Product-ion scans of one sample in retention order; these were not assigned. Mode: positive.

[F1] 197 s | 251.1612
251.1603 100
206.0132 14
200.9173 12
233.1489 11
200.0426 10
209.0536 10
240.0994 10
191.0999 9
109.0992 9
189.0521 9
240.0250 9
167.1034 8
211.0382 8
231.0896 8
149.0603 6
199.0426 5
227.9352 5

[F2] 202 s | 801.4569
511.2929 100
499.2890 51
303.1743 43
387.2180 40
304.1711 25
512.2949 24
500.2904 22
676.3624 20
677.3674 17
180.1025 17
709.6773 15
594.3336 14
583.1656 13
148.1088 13
198.1038 11
453.7544 11
213.1302 10
375.2150 10

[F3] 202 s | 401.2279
166.0844 100
180.0993 83
387.2130 55
303.1738 54
276.1458 48
388.2242 38
148.1074 24
254.1505 23
291.1739 20
338.6866 19
374.2096 18
357.0429 15
258.1000 15
192.1013 14
167.0900 12
257.1239 12
168.1053 11
197.0097 11

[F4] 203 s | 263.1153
261.1094 100
263.1136 28
254.0676 3
253.1421 3
174.0598 3
111.0397 3
240.1150 2
136.0549 2
213.9695 2
241.8696 2

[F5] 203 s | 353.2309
353.2262 100
331.0458 21
351.2144 12
190.0938 11
265.0844 11
155.1045 10
213.1712 10
295.0813 10
337.2570 10
175.1505 10
121.0957 9
215.1560 9
170.9971 9
183.0815 9
235.1294 9
319.0314 9
339.0018 8
351.1711 8

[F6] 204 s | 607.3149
607.3181 100
291.1704 63
365.1367 61
166.0853 60
366.1399 40
261.1072 22
482.2302 17
367.1024 14
472.0831 14
303.1812 14
387.2033 14
480.1272 14
369.1924 13
357.1432 13
530.2233 13
397.1540 12
451.0492 12
259.1005 11

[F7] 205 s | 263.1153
261.1087 100
263.1151 25

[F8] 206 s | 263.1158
261.1099 100
263.1168 21

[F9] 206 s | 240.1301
163.0734 100
105.0291 17
117.0877 11
164.0751 10
123.0398 3

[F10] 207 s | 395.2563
395.2601 100
179.0864 17
200.0390 13
269.1169 13
338.1192 13
206.1254 10
393.2123 10
243.1142 10
337.1010 10
353.0443 10
377.2783 9
135.0763 9
155.1054 8
245.1953 8
330.1845 8
331.2268 8
355.1252 8
123.0361 8

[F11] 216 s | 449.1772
449.1773 100
407.0527 25
133.0626 17
341.2382 16
404.0218 14
355.2654 11
446.2780 11
287.1225 11
406.2181 11
383.1892 10
277.2029 9
324.1413 9
388.2021 9
411.2932 9
152.1543 8
226.9265 8
259.1592 8
351.1955 8

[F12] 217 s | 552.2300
529.2146 100
511.2053 33
413.2352 26
530.2176 25
493.1931 23
547.2234 14
395.2262 13
512.2093 12
534.3354 8
549.3111 8
531.2053 7
531.2383 7
357.2775 7
337.1061 6
449.2593 6
548.2293 6
494.1992 6
414.2448 4

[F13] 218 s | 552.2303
529.2143 100
511.2013 29
547.2316 25
413.2388 19
493.1988 17
530.2197 13
396.2390 11
534.3185 10
395.2306 9
357.2722 9
431.2526 7
531.2120 7
414.2366 6
494.1987 6
512.2022 6
449.2553 5
550.3727 5
155.0049 5

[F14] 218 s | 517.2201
142.9363 100
517.2194 46
397.2746 26
515.3091 15
172.1537 11
144.9359 10
331.0732 10
249.1875 9
362.2194 8
514.3856 8
357.2633 8
419.2470 8
116.0521 8
317.1564 8
437.2691 8
232.0501 8
365.1533 8
480.4990 8

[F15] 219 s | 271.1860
271.1887 100
252.1107 11
240.0346 10
191.0654 10
252.1367 8
237.0730 7
234.0676 7
197.0179 6
226.1479 6

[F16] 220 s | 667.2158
353.0991 100
337.1041 45
354.1034 24
338.1099 12
355.1032 3
355.1313 2

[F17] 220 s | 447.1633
193.0823 100
149.0572 92
89.0493 69
149.0197 54
83.0454 49
267.1141 42
123.1160 39
249.1246 38
378.0135 38
86.0953 35
410.3347 35
418.0793 35
212.0832 33
301.9673 33
314.1259 33
387.2422 33
389.1667 33
260.1567 32

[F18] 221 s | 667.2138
353.0979 100
337.1057 38
354.1053 19
338.1101 14
665.1063 7
228.1379 7
539.4464 7
622.0308 6
549.2313 6
665.4328 6
455.8356 5
343.2130 5
539.0168 5
582.3634 5
540.0170 5
552.7632 5
126.0821 5
665.3626 4

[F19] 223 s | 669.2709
669.2723 100
337.1053 83
353.0984 78
609.2542 31
338.1028 18
549.2231 9
337.2071 8
354.0943 6
655.0115 6
559.8195 5
610.2531 5
372.2348 5
485.9777 5
527.2458 5
171.1036 4
348.0998 4
351.1869 4
382.2195 4

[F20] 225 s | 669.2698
669.2767 100
609.2484 14
353.0954 8
489.2152 7
337.1028 6
667.3110 6
353.1938 5
444.7603 5
649.3949 5
463.1167 5
610.2449 4
549.2521 4
609.0967 4
486.8052 4
549.2086 4
652.1266 4
153.0923 4
189.1207 4

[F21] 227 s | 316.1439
149.0575 100
180.1025 23
222.0404 11
303.1712 9
297.2052 7
150.0575 6
204.0341 6
274.1429 4
166.0918 4
279.2336 4
197.0812 4
221.0206 4
261.0091 4
295.0957 4
314.2520 4
186.0184 3
233.1928 3
256.2630 3

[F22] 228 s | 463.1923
463.1946 100
105.0395 9
297.1947 9
461.2417 9
221.1168 8
262.1206 8
211.1277 8
287.2105 7
251.1197 7
364.2154 6
418.0498 6
131.0782 6
299.0604 6
304.1641 6
397.0192 6
443.2714 6
445.3333 6
461.1917 6

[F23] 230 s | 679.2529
365.1391 100
337.0999 40
366.1450 17
676.3145 13
337.1379 12
455.2932 12
267.0696 11
619.2918 11
561.1301 9
337.7934 8
406.1966 8
389.6602 8
524.2576 8
340.3201 8
434.0812 8
517.5935 8
407.0521 7
610.9875 7

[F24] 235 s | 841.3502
841.3458 100
781.3127 16
721.2993 10
782.3330 7
523.1288 6
305.1292 6
536.0825 6
231.1290 6
481.2148 6
537.0389 6
824.3690 6
364.3305 6
441.2188 6
783.3390 6
317.6889 5
814.5894 5
485.0917 5
722.3024 5

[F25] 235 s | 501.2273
142.9368 100
498.1860 54
501.2306 23
499.1896 21
345.9421 9
224.1331 8
291.2172 8
445.2200 8
481.2644 8
318.2025 8
499.3028 8
263.1940 7
271.1747 7
298.0862 7
289.1379 7
442.0392 7
155.1426 6
447.3291 6

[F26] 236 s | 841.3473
841.3444 100
781.3241 18
782.3180 11
661.2935 7
821.1932 4
233.1274 3
279.1735 3
508.1484 3
144.0727 3
371.1929 3
795.0278 3
410.0746 3
677.3234 3
801.4348 3
667.6398 3
339.1975 2
704.4947 2
402.9492 2

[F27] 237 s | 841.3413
841.3408 100
781.3137 19
721.3060 15
782.2953 13
661.2721 10
783.0212 10
782.3580 9
819.5590 9
177.0884 9
529.2978 8
541.2406 8
275.2065 7
520.7576 7
446.0381 7
522.3032 7
763.1431 7
340.1934 7
552.3251 7

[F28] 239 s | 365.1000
365.1031 100
106.0382 8
105.0321 7
338.1683 7
136.0145 6
273.1542 6
228.0615 6
252.9997 6
277.1512 6
300.1625 6
243.1059 5
339.2286 5
205.1201 5
167.0318 5
363.2127 5
255.0935 4
358.1535 4
173.0900 4

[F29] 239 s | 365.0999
365.1001 100
363.1830 6
99.0408 6
237.0215 6
293.1130 5
169.0262 5
267.0775 5
304.9014 4
301.2056 4
191.1410 4
275.2017 4
180.9815 3
241.0200 3
311.1090 3
363.2292 3
241.1405 3
247.1796 3
300.8826 3

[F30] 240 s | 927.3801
927.3842 100
867.3654 18
437.1889 14
328.1426 12
698.9348 11
868.3693 11
297.1806 11
860.8148 11
330.1726 10
420.8208 9
802.2080 9
843.9695 9
582.1001 8
748.2756 8
533.1652 8
925.3817 8
619.5283 7
628.2877 7

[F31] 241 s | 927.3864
927.3793 100
867.3599 28
807.3333 8
178.0778 7
687.3012 7
767.8793 6
705.5715 6
507.2523 5
536.2485 5
528.0038 5
709.9467 5
266.9892 5
627.2761 5
785.5778 5
808.3357 5
513.0288 5
286.1135 4
417.9866 4

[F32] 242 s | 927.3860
927.3797 100
868.3523 7
867.3552 6
550.6332 5
827.8546 5
868.4084 5
651.0386 5
833.2391 5
171.1164 4
433.2119 4
724.5762 4
742.9397 4
247.1594 4
663.5447 4
828.8168 4
747.3524 4
870.3697 4
367.2283 4

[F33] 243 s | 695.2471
381.1292 100
382.1313 38
337.1112 14
381.1829 8
491.2057 7
583.2404 7
185.0119 7
693.4441 6
334.9196 6
469.2972 6
614.5039 6
575.5293 6
384.1415 5
395.6537 5
539.2850 5
227.0181 5
600.0204 5
404.2908 5

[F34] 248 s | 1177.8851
357.2792 100
785.5931 94
786.5955 45
358.2829 24
375.2893 24
787.6000 13
376.2945 6
767.5762 6
339.2690 6
768.5852 4
393.3008 3
359.2870 3
788.6045 2

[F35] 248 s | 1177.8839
357.2793 100
785.5897 76
786.5945 44
375.2902 28
358.2812 20
787.5919 14
767.5782 6
376.2944 5
768.5751 5
359.2840 4
339.2679 4
788.5977 4

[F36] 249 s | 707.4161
149.0574 100
315.1223 15
150.0615 12
316.1263 4
409.0544 3

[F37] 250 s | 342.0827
149.0575 100
105.0300 87
283.0272 79
265.0146 25
342.0845 18
238.9983 15
284.0267 13
340.1135 9
150.0607 9
281.0322 7
212.9844 7
220.9883 6
194.9762 5
182.9743 4
285.0304 4
106.0324 4
163.0740 4
77.0346 3

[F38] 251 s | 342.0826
105.0303 100
149.0580 91
283.0262 72
239.0009 18
265.0176 16
150.0609 16
342.0836 11
285.0269 10
194.9711 8
220.9900 8
284.0292 6
340.1141 5
196.9494 5
267.0190 4
106.0334 4
163.0767 4
212.9861 4
281.0316 4

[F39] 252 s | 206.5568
105.0292 100
195.0514 41
204.0549 16
197.0089 16
178.9975 15
106.0332 10
200.9848 8
177.0924 7
186.0469 7
195.7966 7
194.9785 6
124.9459 6
113.9598 6
182.0766 6
160.9923 5
203.1118 5
196.9559 4
205.0496 4

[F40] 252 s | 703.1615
407.0583 100
389.0487 50
408.0632 32
409.0544 27
703.1526 10
410.0585 8
390.0439 8
701.3671 7
389.0903 6
411.0600 6
389.2011 5
391.0353 5
391.1613 4
267.0527 4
389.0097 4
391.0864 4
435.0802 4
395.0045 4

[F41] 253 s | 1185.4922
1185.4917 100
946.8519 11
925.6503 11
1070.8392 11
384.3515 11
285.0194 10
288.1829 9
125.0538 9
484.1035 9
391.0803 9
905.4326 9
399.0814 8
795.1505 8
893.0906 8
767.0146 8
1173.7578 8
309.1703 7
571.3756 7

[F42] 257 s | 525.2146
525.2068 100
305.1026 9
454.0262 9
246.0498 8
253.1577 7
523.1780 7
409.1398 7
405.0887 6
83.0439 6
491.0268 5
381.1450 5
424.0779 5
243.0977 5
323.1784 5
457.0375 5
479.5269 5
522.2903 5
195.1726 5

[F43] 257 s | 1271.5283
1271.5343 100
1211.5231 13
337.1099 8
812.0696 7
941.3164 6
1135.9054 6
553.2057 6
1269.1201 6
119.0788 6
1096.3162 6
1035.4982 6
657.2968 5
965.6773 5
764.7364 5
1151.4856 5
234.1395 5
667.0206 4
221.1155 4

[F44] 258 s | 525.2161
525.2144 100
409.1151 13
403.1427 7
357.9678 7
375.2495 7
403.7315 7
281.9120 6
523.2984 6
305.1478 6
218.0970 6
431.6510 6
289.9116 5
243.0483 5
493.4588 5
157.0950 5
320.1678 5
391.0839 5
411.9878 5

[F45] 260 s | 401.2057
401.2067 100
115.9559 18
399.3077 16
105.0323 14
327.9893 13
345.1461 13
313.1600 11
133.9623 11
367.0001 11
213.0437 10
311.2191 10
399.3434 10
356.9926 9
128.9438 9
130.0463 9
305.9729 9
369.1718 8
325.9831 8

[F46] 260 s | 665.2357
351.1188 100
337.1031 71
352.1219 32
338.1061 16
353.1241 6
457.3147 3
155.0757 3
185.0940 3
460.3564 3
621.5704 3
589.4772 3
588.8605 3
280.8729 3
579.0007 3
192.1005 3
274.1141 3
311.1907 3
456.4892 3

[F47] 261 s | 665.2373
351.1202 100
337.1053 91
352.1240 41
338.1036 18
351.1617 7
351.0719 4
594.3726 4
335.1320 4
663.3937 4
487.3459 4
378.7158 4
646.3687 4
365.0673 3
439.2074 3
502.6853 3
278.1557 3
303.1630 3
354.1747 3

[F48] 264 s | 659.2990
345.1799 100
337.0999 17
346.1820 14
347.2042 8
529.1335 7
651.8795 7
289.1262 7
605.0397 6
501.6826 6
594.1051 5
657.4450 5
166.0878 5
319.2229 5
438.2571 5
603.3698 5
620.0814 5
335.2247 5
199.0872 5

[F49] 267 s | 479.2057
479.2053 100
339.2880 31
340.2897 20
477.3432 8
265.2474 7
459.2437 6
477.2737 6
265.2146 5
355.6532 5
430.1708 5
151.1517 5
474.2824 5
149.0616 4
272.2283 4
317.1820 4
471.5461 4
371.8664 4
443.2473 4

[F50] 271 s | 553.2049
553.2053 100
551.3152 20
551.5712 10
149.0570 7
550.0579 5
551.6672 5
549.8378 4
550.3613 3
472.2455 3
465.6946 3
333.0929 2
199.1261 2
323.9734 2
551.5362 2
173.0028 2
292.1532 2
447.1632 2
233.0860 2

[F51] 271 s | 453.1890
453.1880 100
252.1685 6
218.1158 6
263.0291 6
445.9133 6
329.1590 5
232.8745 5
269.1623 5
155.0089 5
172.0803 5
249.1122 5
279.1721 4
419.1861 4
451.2744 4
379.0439 4
261.1332 4
279.2402 4
451.2196 4

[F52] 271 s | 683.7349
683.7367 100
365.1364 16
366.1305 14
133.0825 13
682.0790 11
680.4987 10
87.0411 9
367.1433 9
681.7436 8
337.1029 7
339.1176 7
676.4024 7
233.0694 7
366.1641 6
681.4395 6
338.1024 6
221.1403 6
189.0964 6

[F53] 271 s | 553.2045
553.2039 100
551.3184 17
551.6561 9
551.5627 5
333.0892 4
133.0840 2
550.3369 2
431.1740 2
188.1027 2
334.1008 2
166.0928 2
389.3029 2
149.0602 2
245.1338 1
85.0934 1
523.9031 1
351.1756 1
508.3376 1

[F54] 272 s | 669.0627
669.0593 100
667.0699 19
667.3987 15
177.1077 9
666.7159 9
276.1548 6
144.0717 6
667.4829 6
117.0875 5
507.2746 5
221.1381 5
232.1317 5
85.0981 5
127.1507 4
407.2050 4
175.0895 3
365.1330 3
166.0887 3

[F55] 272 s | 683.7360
683.7364 100
365.1359 64
366.1392 58
338.1106 30
337.1025 24
188.1022 14
681.7374 13
367.1385 11
682.0811 11
680.4639 10
339.1045 9
681.4556 8
495.2514 8
144.0754 7
163.1110 7
166.0903 7
681.3591 7
210.1142 6

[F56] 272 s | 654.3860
654.3841 100
337.1037 21
652.3890 10
652.0460 8
177.1106 7
335.1663 7
365.1341 7
651.3179 6
89.0552 5
133.0839 5
353.1789 5
652.7231 5
338.1000 4
247.2046 4
647.3926 3
651.6342 3
362.1269 3
364.2232 3

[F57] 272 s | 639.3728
639.3749 100
637.7123 21
365.1323 13
637.3718 10
297.1644 9
133.0831 8
89.0549 6
177.1115 5
199.1230 5
221.1363 4
407.2007 4
636.4458 3
144.0748 3
637.4277 3
265.1634 3
632.0505 3
393.2100 3
241.1355 2

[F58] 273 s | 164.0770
105.0296 100
164.0773 64
106.0328 16

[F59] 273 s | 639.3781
639.3743 100
637.7115 23
637.3707 20
133.0834 10
177.1118 8
365.1318 7
297.1678 7
636.3927 7
166.0870 7
366.1421 5
636.4369 5
451.2336 4
89.0560 4
144.0735 4
632.7184 4
221.1429 4
291.2323 4
146.0936 3

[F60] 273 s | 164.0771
105.0303 100
164.0769 41
106.0349 12

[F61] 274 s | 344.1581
163.0738 100
105.0301 14
164.0769 10

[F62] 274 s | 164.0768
105.0302 100
164.0767 44
106.0345 8

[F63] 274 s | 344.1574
163.0736 100
105.0300 14
164.0765 10

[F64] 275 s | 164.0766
105.0301 100
164.0768 33
106.0332 9

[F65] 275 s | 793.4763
793.4734 100
790.9918 16
791.4936 10
790.4595 6
177.1104 5
133.0818 4
221.1359 3
89.0542 3
175.0966 2
365.1333 2
291.2256 2
254.1419 2
455.2217 2
243.1481 2
551.3479 1
131.0683 1
335.2589 1
407.2012 1

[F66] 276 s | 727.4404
727.4342 100
724.9561 13
725.4558 11
133.0835 8
177.1114 6
221.1380 5
724.4229 3
265.1647 3
291.2300 3
89.0550 3
199.1245 2
243.1496 2
155.0970 2
87.0395 2
716.4454 2
382.1076 2
247.2026 1
117.0884 1

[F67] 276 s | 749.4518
749.4482 100
747.4712 11
746.9645 10
133.0829 6
746.4360 3
177.1111 2
291.2313 2
89.0537 2
221.1364 2
87.0393 2
166.0904 1
199.1231 1
243.1508 1
247.2079 1
738.4567 1
155.0955 1
188.1045 1
175.0945 1

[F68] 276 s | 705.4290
365.1360 100
366.1395 20
705.4202 10

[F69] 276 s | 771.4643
771.4603 100
768.9787 14
769.4799 9
177.1094 4
768.4535 4
89.0556 2
133.0810 2
427.1010 2
199.1258 2
291.2304 2
365.1398 2
131.0676 2
311.2008 2
87.0401 2
221.1378 2
155.0973 2
210.1135 1
441.2790 1

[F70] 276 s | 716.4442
133.0824 100
713.9094 89
713.4070 82
716.4457 71
714.4116 48
177.1128 46
276.1589 45
291.2290 43
166.0890 40
144.0757 40
89.0558 40
355.2300 37
232.1270 36
254.1399 35
247.2062 35
714.9081 35
333.2211 32
221.1349 30

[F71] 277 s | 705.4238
365.1363 100
705.4214 48
366.1397 18
702.9420 6
703.4424 4
133.0827 2

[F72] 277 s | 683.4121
683.4094 100
681.4312 6
680.9291 5
133.0833 5
365.1369 4
366.1410 4
177.1115 3
680.4012 2
243.1515 2
221.1375 2
89.0561 2
247.2059 1
265.1648 1
337.1031 1
338.1102 1
291.2346 1
672.4154 1
87.0389 1

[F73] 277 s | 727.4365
727.4349 100
724.9556 10
725.4547 6
133.0836 3
221.1402 2
291.2344 2
724.4280 2
177.1109 2
89.0557 2
247.2038 2
155.0972 1
716.4372 1
166.0885 1
243.1539 1
265.1666 1
199.1241 1
254.1454 1
210.1241 1

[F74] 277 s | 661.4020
661.3958 100
133.0831 6
658.9159 6
659.4175 5
365.1360 4
89.0561 4
177.1107 3
221.1364 3
243.1492 3
155.0964 2
658.3837 2
199.1241 2
210.1153 1
291.2312 1
247.2059 1
650.3984 1
146.0916 1
165.0906 1

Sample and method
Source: Homo sapiens
Mass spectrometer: maXis
Clinical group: healthy
Material: feces
Dataset: DrugMetabolism
MassIVE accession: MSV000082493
